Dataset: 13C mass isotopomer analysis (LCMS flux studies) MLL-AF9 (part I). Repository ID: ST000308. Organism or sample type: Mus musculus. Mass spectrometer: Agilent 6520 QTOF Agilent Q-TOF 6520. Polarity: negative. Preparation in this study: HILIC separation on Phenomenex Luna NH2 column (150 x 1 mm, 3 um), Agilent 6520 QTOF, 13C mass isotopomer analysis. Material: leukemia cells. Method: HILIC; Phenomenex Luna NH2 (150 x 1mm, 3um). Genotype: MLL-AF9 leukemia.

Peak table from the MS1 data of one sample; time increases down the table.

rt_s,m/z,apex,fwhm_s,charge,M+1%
813,760.512,3.8e3,194,-,-
813,306.077,3.4e3,6,-,-
813,327.032,2.9e3,21,-,-
813,195.035,2.3e3,12,-,-
814,271.103,2.8e3,16,-,-
814,160.841,2.3e3,79,-,-
814,688.495,1.2e3,8,-,-
815,465.142,2.2e3,12,-,-
815,197.807,1.7e3,18,-,-
815,786.527,1.6e3,179,-,-
815,326.033,1.5e3,14,-,-
815,515.151,1.5e3,66,-,-
816,517.268,1.4e3,31,-,-
816,369.240,1.3e3,43,-,-
817,444.132,4.1e3,71,1,37
817,336.897,1.5e3,11,-,-
818,327.030,3.0e3,18,-,-
818,235.179,1.4e3,18,-,-
820,304.062,1.6e3,27,-,-
820,333.103,1.2e3,29,-,-
821,374.140,1.3e3,26,-,-
821,486.244,1.3e3,11,-,-
822,286.909,1.2e3,27,-,-
823,317.095,2.0e3,49,-,-
823,329.919,1.7e3,14,-,-
823,316.062,1.6e3,42,-,-
823,415.173,1.4e3,16,-,-
824,389.125,1.8e3,13,-,-
824,174.953,1.5e3,42,-,-
824,444.236,1.5e3,59,-,-
824,159.844,1.4e3,18,-,-
825,260.919,3.6e3,41,-,-
825,261.054,2.0e3,15,-,-
826,345.088,5.6e3,68,-,-
826,217.004,2.9e3,114,-,-
826,389.121,1.8e3,37,-,-
827,521.108,5.1e3,58,1,41
827,232.924,5.0e3,47,-,-
827,635.233,4.3e3,70,-,-
827,694.894,1.6e3,10,2,108
828,423.094,1.7e3,57,-,-
828,235.183,1.5e3,8,-,-
828,579.076,1.3e3,31,-,-
829,712.879,1.3e3,7,2,82
829,932.944,1.2e3,30,-,-
829,997.013,1.2e3,41,-,-
830,378.133,2.9e3,9,-,-
830,330.080,1.9e3,16,-,-
830,529.286,1.8e3,57,-,-
830,304.066,1.5e3,16,-,-
830,311.911,1.4e3,22,-,-
831,486.248,1.7e3,77,-,-
831,234.923,1.2e3,29,-,-
832,210.932,3.5e3,27,-,-
832,388.131,3.2e3,41,-,-
832,253.049,3.1e3,8,-,-
832,288.067,1.8e3,42,-,-
832,489.271,1.6e3,42,-,-
832,932.444,1.5e3,28,-,-
832,333.107,1.4e3,20,-,-
833,329.091,2.5e3,65,-,-
833,162.838,2.0e3,78,-,-
833,198.954,1.9e3,33,-,-
833,431.175,1.8e3,21,-,-
833,671.229,1.6e3,36,-,-
834,208.933,5.7e3,48,-,-
834,259.920,5.0e3,42,-,-
834,175.042,4.4e3,28,-,-
834,327.032,3.4e3,26,-,-
834,195.032,3.2e3,50,-,-
834,637.231,2.1e3,28,-,-
834,248.044,2.0e3,41,-,-
835,347.093,3.0e3,61,-,-
835,136.936,1.9e3,32,-,-
835,415.177,1.5e3,62,-,-
835,346.089,1.3e3,14,-,-
835,519.260,1.2e3,46,-,-
836,274.051,3.3e3,47,-,-
836,141.016,2.2e3,56,-,-
836,513.293,2.2e3,64,-,-
836,159.843,1.8e3,21,-,-
836,933.446,1.6e3,27,2,58
836,654.210,1.5e3,62,-,-
836,374.145,1.3e3,10,-,-
837,672.220,3.3e3,74,1,31
837,314.904,2.9e3,38,-,-
837,1086.531,2.7e3,18,-,-
837,640.278,1.9e3,144,-,-
838,617.237,4.7e3,112,-,-
838,389.121,1.8e3,31,-,-
839,501.262,2.3e3,69,-,-
839,326.033,1.8e3,22,-,-
839,517.267,1.7e3,19,-,-
839,372.133,1.7e3,51,-,-
839,311.909,1.6e3,12,-,-
839,303.079,1.3e3,10,-,-
840,636.239,5.7e3,77,-,-
840,343.090,2.9e3,7,-,-
841,330.080,2.1e3,16,-,-
841,364.114,1.5e3,9,-,-
841,146.865,1.3e3,65,-,-
841,911.460,1.2e3,27,1,74
842,670.222,4.7e3,73,-,-
842,329.921,2.2e3,37,-,-
842,619.236,1.9e3,82,-,-
842,177.023,1.8e3,31,-,-
842,263.006,1.7e3,18,-,-
842,161.841,1.5e3,33,-,-
842,422.109,1.4e3,46,-,-
842,364.119,1.3e3,9,-,-
843,312.907,5.7e3,38,1,29
843,520.111,4.0e3,57,-,-
843,429.056,3.9e3,8,-,-
843,274.104,3.7e3,7,-,-
843,276.931,3.5e3,41,-,-
843,331.103,3.4e3,50,-,-
843,388.130,3.2e3,27,-,-
843,470.254,2.9e3,40,-,-
843,283.262,2.8e3,33,-,-
843,1086.029,2.2e3,19,-,-
843,503.270,2.1e3,76,-,-
843,270.939,1.8e3,33,-,-
843,360.140,1.6e3,19,-,-
843,276.048,1.5e3,70,-,-
843,431.172,1.5e3,22,-,-
843,303.076,1.3e3,31,-,-
843,460.226,1.3e3,53,-,-
844,119.034,3.9e3,38,-,-
844,317.091,1.9e3,12,-,-
844,502.251,1.5e3,57,-,-
845,331.918,2.5e3,33,-,-
845,197.805,2.0e3,19,-,-
845,261.055,1.8e3,33,-,-
845,380.905,1.5e3,45,-,-
846,332.915,3.9e3,39,-,-
846,336.898,2.5e3,27,-,-
846,515.279,2.1e3,67,-,-
846,1087.032,1.6e3,24,-,-
846,445.219,1.3e3,14,-,-
846,519.263,1.3e3,17,-,-
846,458.221,1.2e3,19,-,-
847,487.279,3.1e3,68,-,-
847,489.271,1.9e3,25,-,-
847,390.126,1.9e3,20,-,-
847,333.104,1.4e3,14,-,-
847,488.264,1.4e3,39,-,-
847,147.012,1.2e3,27,-,-
848,652.212,2.0e3,52,-,-
848,472.243,1.6e3,20,-,-
848,431.177,1.4e3,11,-,-
848,635.347,1.3e3,20,-,-
851,250.058,2.6e3,18,-,-
851,503.009,1.9e3,7,-,-
851,580.257,1.8e3,168,-,-
852,628.116,1.7e3,7,-,-
852,637.229,1.7e3,15,-,-
852,251.050,1.6e3,14,-,-
852,467.035,1.2e3,6,-,-
853,132.028,3.6e3,12,-,-
854,740.520,1.4e3,20,-,-
854,124.005,1.2e3,5,-,-
855,248.041,1.2e3,15,-,-
856,171.076,5.4e3,17,-,-
856,296.012,1.9e3,11,-,-
856,584.167,1.3e3,9,-,-
857,401.096,2.2e3,14,-,-
857,465.150,1.8e3,9,-,-
857,835.279,1.4e3,15,-,-
857,459.057,1.2e3,10,-,-
858,78.958,4.9e3,13,-,-
858,171.006,3.9e3,8,-,-
858,122.984,2.4e3,15,-,-
858,182.057,1.9e3,10,-,-
858,144.868,1.3e3,47,-,-
858,261.128,1.2e3,22,-,-
859,331.100,2.4e3,15,-,-
859,469.288,2.4e3,11,-,-
860,246.020,2.7e3,17,-,-
860,644.314,2.3e3,8,2,80
860,120.011,1.4e3,16,-,-
861,371.241,2.4e3,8,-,-
861,956.975,1.7e3,210,-,-
862,435.252,3.1e3,7,-,-
862,470.258,2.3e3,10,-,-
862,630.299,1.5e3,8,2,68
862,517.264,1.5e3,12,-,-
862,390.131,1.2e3,8,-,-
863,343.211,2.5e3,6,-,-
863,296.016,1.5e3,5,-,-
864,930.411,1.3e3,6,-,-
865,175.044,3.9e3,16,-,-
865,320.092,1.9e3,6,-,-
866,437.266,5.4e3,11,1,25
866,396.258,4.9e3,9,1,22
866,421.272,1.7e3,11,-,-
866,859.372,1.6e3,8,-,-
866,381.208,1.5e3,6,-,-
867,311.093,4.2e3,21,-,-
867,491.725,3.9e3,8,2,62
867,511.123,2.4e3,17,-,-
867,473.235,1.9e3,12,-,-
867,689.810,1.4e3,5,-,-
867,716.327,1.4e3,6,1,53
868,702.339,3.1e3,6,1,39
868,379.999,2.9e3,20,-,-
869,155.082,4.6e3,15,-,-
869,153.066,3.8e3,14,-,-
869,145.060,3.7e3,16,-,-
869,315.182,2.6e3,6,-,-
869,489.145,2.6e3,13,-,-
869,887.343,2.2e3,10,-,-
869,818.207,2.1e3,11,1,39
869,913.400,1.9e3,7,1,50
869,123.055,1.3e3,13,-,-
869,381.995,1.2e3,15,-,-
870,640.139,4.9e3,8,1,23
870,184.107,3.1e3,14,-,-
870,199.073,2.6e3,16,-,-
870,613.159,2.5e3,11,-,-
870,127.051,2.3e3,18,-,-
870,997.008,1.5e3,11,-,-
870,346.031,1.3e3,15,-,-
871,423.286,4.9e3,13,1,30
871,179.044,3.3e3,14,-,-
871,145.093,2.4e3,13,-,-
871,238.080,1.6e3,17,-,-
871,410.050,1.6e3,13,-,-
871,99.057,1.5e3,15,-,-
871,730.368,1.3e3,9,-,-
872,197.056,4.2e3,15,-,-
872,657.122,3.8e3,12,1,28
872,198.086,3.7e3,11,-,-
872,141.065,3.0e3,12,-,-
872,181.060,2.6e3,15,-,-
872,289.072,2.1e3,11,-,-
872,216.098,2.1e3,16,-,-
872,255.084,1.7e3,13,-,-
872,231.046,1.3e3,7,-,-
873,628.293,2.7e3,8,1,39
873,262.086,2.3e3,16,-,-
873,167.044,1.9e3,16,-,-
873,673.094,1.8e3,16,1,35
873,388.013,1.4e3,20,-,-
873,99.055,1.4e3,16,-,-
873,131.044,1.3e3,16,-,-
874,643.294,2.3e3,8,1,39
874,304.060,1.4e3,22,-,-
876,145.096,2.5e3,21,-,-
876,171.081,1.3e3,11,-,-
877,386.015,2.7e3,15,-,-
877,585.252,2.0e3,8,-,-
878,615.265,4.8e3,7,-,-
878,240.098,3.0e3,15,-,-
878,325.166,1.9e3,18,-,-
878,637.232,1.3e3,8,-,-
879,1085.550,3.0e3,10,2,133
879,660.131,2.9e3,8,1,46
879,1114.060,1.8e3,10,2,121
879,458.216,1.6e3,9,-,-
879,202.071,1.4e3,7,-,-
879,459.215,1.2e3,6,-,-
880,479.165,4.7e3,7,1,28
880,342.161,2.1e3,7,-,-
880,458.221,1.4e3,21,-,-
880,316.150,1.4e3,9,-,-
880,543.250,1.3e3,12,-,-
881,243.097,2.5e3,6,-,-
881,227.102,1.6e3,10,-,-
882,251.059,4.0e3,7,-,-
882,346.158,1.8e3,7,-,-
882,325.170,1.8e3,21,-,-
882,502.223,1.7e3,6,-,-
882,310.084,1.6e3,4,-,-
883,332.142,2.1e3,7,-,-
883,359.153,2.0e3,6,-,-
883,196.108,1.5e3,15,-,-
884,465.159,2.0e3,28,-,-
884,406.156,1.5e3,23,-,-
884,640.280,1.4e3,115,1,38
884,351.102,1.3e3,14,-,-
884,403.178,1.2e3,8,-,-
885,273.109,4.1e3,5,-,-
885,392.145,2.5e3,7,1,37
885,288.113,2.2e3,7,-,-
885,374.147,1.9e3,8,-,-
885,304.066,1.9e3,12,-,-
885,314.903,1.3e3,17,-,-
886,312.908,3.1e3,34,-,-
886,320.080,2.4e3,8,-,-
886,327.029,1.7e3,25,-,-
886,374.153,1.5e3,8,-,-
886,243.154,1.4e3,9,-,-
886,415.173,1.3e3,12,-,-
886,305.083,1.3e3,14,-,-
886,239.057,1.3e3,9,-,-
887,210.932,1.6e3,28,-,-
887,171.136,1.5e3,72,-,-
887,637.237,1.3e3,7,-,-
887,286.105,1.2e3,11,-,-
888,358.130,3.9e3,7,-,-
888,136.891,1.5e3,40,-,-
889,372.139,3.8e3,9,-,-
889,228.095,3.6e3,9,-,-
889,486.248,1.2e3,20,-,-
890,249.038,4.4e3,22,-,-
890,171.041,4.2e3,8,-,-
890,208.933,3.5e3,22,-,-
890,520.110,2.0e3,23,-,-
890,380.903,1.3e3,19,-,-
890,390.132,1.2e3,18,-,-
891,224.023,5.4e3,6,-,-
891,227.091,3.9e3,7,-,-
891,279.097,3.9e3,8,-,-
891,185.057,2.4e3,10,-,-
891,225.042,1.6e3,9,-,-
891,1192.491,1.2e3,9,-,-
892,315.041,3.9e3,10,-,-
892,399.048,3.2e3,10,-,-
892,289.098,2.8e3,11,-,-
892,521.109,2.4e3,26,1,41
892,124.007,2.2e3,8,-,-
892,327.037,1.8e3,9,-,-
892,329.921,1.5e3,29,-,-
892,216.089,1.4e3,9,-,-
892,285.099,1.4e3,114,-,-
892,317.106,1.4e3,5,-,-
893,134.893,3.2e3,53,-,-
893,301.155,2.0e3,6,-,-
893,388.133,1.7e3,14,-,-
893,314.906,1.6e3,29,-,-
893,637.230,1.2e3,11,-,-
894,247.092,5.6e3,8,-,-
894,274.095,4.2e3,5,-,-
894,304.068,1.8e3,8,-,-
894,214.071,1.4e3,10,-,-
894,157.085,1.4e3,7,-,-
894,263.006,1.4e3,31,-,-
894,389.122,1.3e3,4,-,-
895,232.069,3.4e3,5,-,-
895,302.100,3.0e3,6,-,-
895,407.146,1.5e3,8,-,-
895,129.092,1.4e3,9,-,-
895,472.246,1.3e3,18,-,-
895,199.076,1.2e3,9,-,-
896,291.085,3.6e3,7,-,-
896,359.121,3.3e3,6,-,-
896,201.109,1.7e3,9,-,-
896,407.152,1.4e3,12,-,-
897,170.046,3.7e3,9,-,-
897,200.056,3.5e3,7,-,-
897,473.181,1.3e3,8,2,37
897,489.273,1.3e3,48,-,-
898,126.056,2.5e3,8,-,-
898,647.464,1.5e3,39,-,-
899,88.040,4.6e3,6,-,-
899,422.156,4.5e3,9,-,-
899,156.030,4.3e3,6,-,-
899,132.032,2.0e3,10,-,-
899,82.067,2.0e3,7,-,-
899,246.070,1.6e3,4,-,-
899,205.060,1.5e3,10,-,-
900,114.019,4.1e3,7,-,-
900,173.099,3.3e3,13,-,-
900,423.152,1.6e3,8,-,-
900,465.160,1.4e3,20,-,-
900,159.068,1.4e3,7,-,-
901,145.052,5.0e3,5,-,-
902,85.029,3.2e3,5,-,-
902,101.024,2.0e3,6,-,-
902,367.087,1.8e3,6,-,-
902,220.032,1.6e3,7,-,-
902,188.985,1.6e3,6,-,-
903,168.981,2.2e3,6,-,-
903,68.051,2.0e3,5,-,-
903,302.056,1.7e3,4,-,-
905,323.007,3.7e3,6,-,-
905,353.072,1.8e3,7,-,-
905,547.163,1.6e3,18,-,-
906,73.029,5.1e3,8,-,-
910,89.024,1.2e3,11,-,-
911,159.010,5.2e3,11,-,-
911,241.145,4.6e3,8,1,16
911,290.984,2.1e3,11,1,16
911,635.125,1.3e3,5,-,-
912,190.971,3.3e3,10,-,-
912,192.976,2.2e3,5,-,-
912,141.016,2.0e3,73,-,-
913,174.970,5.5e3,11,-,-
913,322.043,5.5e3,9,-,-
913,227.128,2.1e3,7,-,-
913,87.008,1.8e3,13,-,-
913,671.101,1.8e3,9,1,31
916,572.079,5.8e3,9,1,23
916,173.103,1.8e3,24,-,-
917,542.067,1.4e3,9,-,-
918,367.085,2.2e3,7,-,-
919,237.988,3.3e3,19,-,-
919,353.073,1.9e3,8,-,-
920,132.029,3.8e3,7,-,-
920,138.979,3.2e3,9,-,-
